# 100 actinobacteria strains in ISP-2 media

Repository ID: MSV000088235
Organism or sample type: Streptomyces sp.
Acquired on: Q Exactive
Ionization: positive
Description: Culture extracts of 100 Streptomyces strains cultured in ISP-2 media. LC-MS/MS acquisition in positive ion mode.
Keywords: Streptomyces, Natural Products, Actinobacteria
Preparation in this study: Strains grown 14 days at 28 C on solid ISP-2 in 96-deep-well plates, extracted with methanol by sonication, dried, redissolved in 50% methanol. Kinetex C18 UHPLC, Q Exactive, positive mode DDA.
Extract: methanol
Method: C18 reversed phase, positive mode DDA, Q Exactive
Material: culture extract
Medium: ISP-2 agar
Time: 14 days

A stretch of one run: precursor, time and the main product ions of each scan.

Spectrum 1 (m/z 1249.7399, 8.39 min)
1249.7407 100, 656.3010 24, 1231.7343 2, 657.3028 2,
557.2344 2, 903.5759 1, 1132.1793 1, 1132.3167 1,
644.4913 1, 193.9332 1, 593.4244 1, 463.0029 1,
736.2947 1, 330.9987 1

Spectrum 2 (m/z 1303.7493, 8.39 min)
1303.7506 100, 698.3113 28, 848.5394 3, 1285.7369 3,
1243.7299 3, 732.3942 3, 1178.0884 2, 1103.7655 2,
628.0129 2, 477.8577 2, 685.4244 2, 279.7678 2,
108.0381 2

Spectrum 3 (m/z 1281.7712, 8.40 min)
378.3365 100, 606.4474 79, 491.4203 34, 229.1182 29,
705.5157 20, 302.1342 19, 350.3413 14, 774.5361 13,
397.2079 12, 231.0976 11, 379.3404 9, 607.4501 9,
187.1077 8, 201.1234 8, 284.1241 8, 792.5455 8,
328.1866 7, 215.1025 7, 276.1346 6, 282.1808 6,
1281.7653 6, 312.1553 5, 917.5941 4, 492.4233 4,
677.5197 4, 379.1977 4, 300.1912 4, 219.1126 4

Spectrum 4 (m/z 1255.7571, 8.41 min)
580.4319 100, 366.3365 93, 465.4049 34, 215.1026 32,
679.5001 30, 979.6503 24, 302.1346 21, 392.3521 19,
187.1076 18, 748.5233 17, 284.1239 15, 980.6522 14,
393.3554 12, 229.1182 11, 260.1244 10, 766.5327 10,
581.4346 10, 651.5059 9, 231.0973 8, 383.1923 8,
427.1822 7, 314.1706 6, 367.3400 6, 621.4664 6,
680.5021 6, 312.1550 6, 359.1930 5, 189.0870 5

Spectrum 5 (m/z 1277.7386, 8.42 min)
1277.7379 100, 698.3118 22, 657.3049 4, 656.3020 3,
1259.7275 3, 1217.7081 3, 699.3134 2, 599.2420 2,
313.8242 1, 537.4859 1, 668.2991 1, 1135.1646 1,
805.7504 1, 813.3345 1, 649.4344 1, 582.4323 1,
913.2634 1, 826.4489 1, 947.1199 1, 389.4017 1,
366.3366 1, 450.0623 1, 198.0930 1, 100.9507 1

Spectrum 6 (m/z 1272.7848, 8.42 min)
580.4319 100, 366.3365 77, 679.5004 41, 465.4052 31,
979.6514 28, 302.1346 25, 215.1027 24, 748.5211 20,
187.1076 14, 392.3519 13, 766.5325 13, 980.6497 13,
229.1183 10, 393.3555 10, 581.4354 10, 978.6479 9,
314.1709 8, 891.5802 8, 952.6346 8, 231.0975 8,
260.1241 7, 383.1927 7, 284.1241 7, 427.1830 7,
651.5063 7, 620.4645 6, 401.2029 6, 680.5013 6

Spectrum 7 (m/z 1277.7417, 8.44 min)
1277.7424 100, 698.3116 24, 657.3059 10, 656.3033 7,
981.9149 3, 873.0339 3, 571.2070 2, 571.5604 2,
125.8804 2, 129.9932 2

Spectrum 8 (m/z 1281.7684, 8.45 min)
392.3523 100, 606.4474 80, 215.1026 30, 491.4203 29,
705.5160 23, 302.1343 23, 364.3575 16, 187.1077 14,
774.5377 11, 607.4533 11, 792.5465 11, 393.3548 9,
231.0975 9, 383.1920 8, 427.1818 8, 284.1240 7,
312.1552 6, 314.1705 6, 378.3371 6, 268.1659 5,
401.2028 5, 286.1759 5, 677.5261 4, 756.5235 4,
492.4236 4, 1006.6478 4, 421.2081 3, 365.1821 3

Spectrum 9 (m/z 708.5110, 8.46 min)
551.3282 100, 607.3909 68, 495.2658 66, 552.3315 23,
567.4965 22, 663.4534 17, 608.3936 16, 496.2693 10,
439.2030 6, 664.4532 5, 568.5032 5, 163.0756 5,
566.5212 3

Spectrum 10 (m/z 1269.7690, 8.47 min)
366.3366 100, 594.4476 89, 229.1183 39, 479.4206 34,
693.5160 27, 302.1345 22, 762.5369 16, 397.2079 14,
231.0975 11, 595.4511 10, 328.1866 10, 201.1232 10,
780.5466 9, 187.1078 8, 284.1240 8, 282.1811 7,
367.3402 7, 215.1026 6, 312.1554 6, 300.1916 6,
665.5200 5, 905.5964 4, 566.4528 4, 338.3420 4,
421.2077 4, 427.1827 4, 276.1340 4, 401.2036 3

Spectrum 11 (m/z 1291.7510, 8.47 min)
1291.7518 100, 698.3121 24, 1231.7299 3, 699.3168 3,
1273.7396 2, 903.3995 1, 921.4925 1, 784.5284 1,
680.2998 1, 433.8723 1, 668.3006 1, 179.2181 1,
239.0382 1, 1137.9098 1, 384.8739 1, 603.9667 1,
638.2905 1, 644.1392 1, 596.4525 1, 534.2918 1,
609.2201 1, 385.8577 1, 121.8320 1, 306.6682 1,
101.9169 1, 280.0634 1

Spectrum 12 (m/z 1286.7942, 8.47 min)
594.4477 100, 366.3366 84, 693.5163 42, 479.4206 32,
229.1182 31, 762.5378 21, 302.1346 16, 595.4514 14,
780.5474 14, 397.2085 13, 328.1871 10, 665.5203 9,
231.0975 9, 187.1078 8, 694.5165 8, 201.1232 8,
905.5934 6, 243.1343 6, 284.1245 6, 300.1912 6,
480.4225 6, 367.3400 5, 427.1817 5, 312.1554 5,
566.4524 5, 276.1340 5, 215.1025 4, 516.2284 4

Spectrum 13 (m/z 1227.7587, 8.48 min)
952.6312 100, 380.3521 70, 594.4478 36, 215.1026 27,
953.6337 26, 260.1239 22, 479.4200 20, 187.1075 19,
359.1928 15, 189.0868 12, 173.0919 9, 219.1124 9,
474.2194 8, 288.1548 8, 693.5143 7, 934.6205 7,
314.1707 6, 381.3546 5, 595.4493 5, 347.1711 4,
302.1347 4, 171.0763 4, 1053.6936 4, 502.2474 3,
780.5461 3, 912.4001 3, 242.1127 3

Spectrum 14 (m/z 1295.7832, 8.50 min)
392.3523 100, 620.4635 68, 505.4364 31, 229.1183 29,
719.5318 20, 364.3574 17, 302.1346 16, 397.2081 14,
621.4671 11, 231.0976 11, 788.5538 11, 201.1231 9,
284.1238 9, 393.3560 9, 187.1078 7, 328.1863 7,
806.5628 6, 312.1548 5, 215.1026 5, 691.5381 5,
427.1835 4, 282.1821 4, 592.4670 4, 300.1916 4,
276.1345 4, 401.2030 3, 219.1127 3, 379.1981 3

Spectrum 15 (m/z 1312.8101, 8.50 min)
392.3523 100, 620.4634 100, 505.4364 37, 719.5314 35,
229.1184 29, 788.5521 17, 302.1348 15, 806.5645 15,
364.3563 13, 621.4678 11, 397.2072 11, 328.1870 11,
592.4678 9, 201.1232 9, 231.0975 8, 284.1243 7,
282.1810 7, 691.5352 7, 187.1075 7, 393.3561 6,
720.5321 6, 276.1346 6, 215.1030 5, 243.1339 5,
506.4396 5, 516.2301 5, 415.2185 5, 312.1549 4

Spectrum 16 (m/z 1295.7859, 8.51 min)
392.3523 100, 620.4635 65, 505.4360 25, 229.1181 22,
719.5314 16, 302.1347 11, 364.3568 11, 788.5544 10,
231.0978 9, 621.4651 9, 201.1235 8, 397.2094 8,
328.1868 7, 806.5610 6, 284.1244 5, 393.3558 5,
187.1075 5, 300.1915 4, 312.1553 4, 592.4680 4,
282.1814 4, 931.6111 3, 691.5363 3

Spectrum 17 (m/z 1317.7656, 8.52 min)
1317.7681 100, 698.3120 26, 1156.4081 4, 944.7347 3,
699.3174 3, 499.8150 3, 532.1774 3, 416.2212 3,
254.8759 3, 331.9774 3, 271.9338 3, 479.4062 3,
301.1337 3, 385.6958 3

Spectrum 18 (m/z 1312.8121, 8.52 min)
392.3524 100, 620.4634 92, 719.5323 37, 505.4377 29,
229.1183 25, 302.1344 21, 788.5532 17, 621.4662 13,
364.3574 12, 231.0975 9, 691.5363 8, 806.5616 8,
393.3545 8, 328.1868 8, 187.1078 8, 282.1812 7,
284.1244 7, 592.4684 7, 397.2071 6, 201.1233 6,
276.1342 5, 720.5307 5, 506.4390 5, 931.6125 5,
421.2086 5, 982.9459 5, 824.3145 5, 215.1025 5

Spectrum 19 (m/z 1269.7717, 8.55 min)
594.4473 100, 380.3521 99, 479.4209 43, 215.1025 32,
693.5162 28, 187.1076 25, 993.6647 25, 302.1343 23,
406.3678 21, 762.5361 20, 407.3705 16, 595.4509 14,
284.1238 13, 994.6705 12, 231.0979 12, 260.1242 12,
229.1184 10, 780.5485 10, 314.1709 9, 268.1655 8,
383.1924 7, 427.1815 7, 366.3367 6, 694.5187 6,
219.1127 6, 665.5213 6, 312.1553 6, 635.4802 5

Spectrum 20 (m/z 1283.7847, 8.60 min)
380.3523 100, 608.4634 90, 229.1183 37, 493.4364 37,
302.1347 24, 707.5316 22, 776.5529 17, 397.2081 14,
187.1079 12, 609.4651 11, 284.1231 11, 794.5621 10,
231.0973 9, 328.1859 9, 201.1231 8, 381.3557 7,
312.1552 7, 708.5331 6, 215.1028 6, 300.1924 5,
580.4673 5, 679.5365 5, 401.2033 5, 276.1343 5,
777.5560 4, 352.3571 4, 282.1807 4, 494.4397 4

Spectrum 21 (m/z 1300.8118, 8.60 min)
380.3524 100, 608.4635 97, 707.5334 47, 229.1181 40,
493.4375 34, 776.5538 23, 609.4661 19, 397.2082 18,
302.1342 17, 794.5604 16, 328.1867 12, 381.3550 11,
231.0974 11, 427.1822 10, 679.5386 10, 980.6580 10,
284.1241 9, 187.1079 9, 201.1231 8, 421.2073 8,
708.5322 7, 526.2096 7, 494.4392 7, 775.5772 6,
884.1279 6, 516.2274 6, 219.1122 6, 300.1909 6

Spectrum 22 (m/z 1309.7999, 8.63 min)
406.3676 100, 634.4788 76, 519.4517 31, 229.1180 30,
302.1345 15, 231.0973 15, 733.5466 13, 397.2071 10,
378.3720 10, 312.1559 10, 201.1232 9, 802.5665 8,
635.4820 7, 328.1870 7, 705.5532 7, 282.1816 7,
300.1921 7, 989.5755 6, 187.1071 6, 412.7652 6,
407.3708 6, 1027.5234 6, 534.2505 6, 394.9607 5,
778.2333 5, 969.9429 5, 1023.0284 5, 481.0981 5

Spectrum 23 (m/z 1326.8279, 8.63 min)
406.3676 100, 634.4783 79, 519.4510 39, 733.5470 30,
229.1181 26, 397.2076 15, 302.1342 14, 802.5650 14,
407.3705 13, 201.1233 12, 328.1856 10, 231.0978 10,
635.4817 8, 705.5496 7, 945.6251 6, 415.2181 6,
820.5787 6, 378.3743 5, 858.2864 5, 284.1239 5,
139.9295 5, 775.6795 5, 215.1018 5, 520.4559 5,
821.7499 4, 427.1828 4, 661.9479 4, 276.1333 4

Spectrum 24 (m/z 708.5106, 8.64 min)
551.3279 100, 607.3906 59, 495.2656 58, 552.3321 20,
663.4518 14, 608.3940 13, 496.2685 8, 313.8132 4,
607.3429 4, 313.8301 4, 313.8483 3, 313.7979 3,
439.2031 3

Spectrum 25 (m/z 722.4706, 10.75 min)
722.4706 100, 167.9797 11, 466.2306 9, 401.2062 7,
581.5124 5, 185.9901 5, 679.4283 4, 415.2216 3,
301.2111 3, 480.2461 2, 423.1877 1, 680.4304 1,
452.2147 1, 582.5164 1, 287.1959 1, 580.5012 1,
444.2487 1, 124.9374 1, 467.2342 1, 226.9514 1,
123.0415 1

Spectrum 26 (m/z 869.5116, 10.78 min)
286.9901 100, 869.5118 36, 226.9513 14, 240.9668 8,
287.9933 6, 242.9253 5, 734.4686 4, 158.9642 4,
256.9618 3, 305.0002 3, 376.9409 3, 328.0171 3
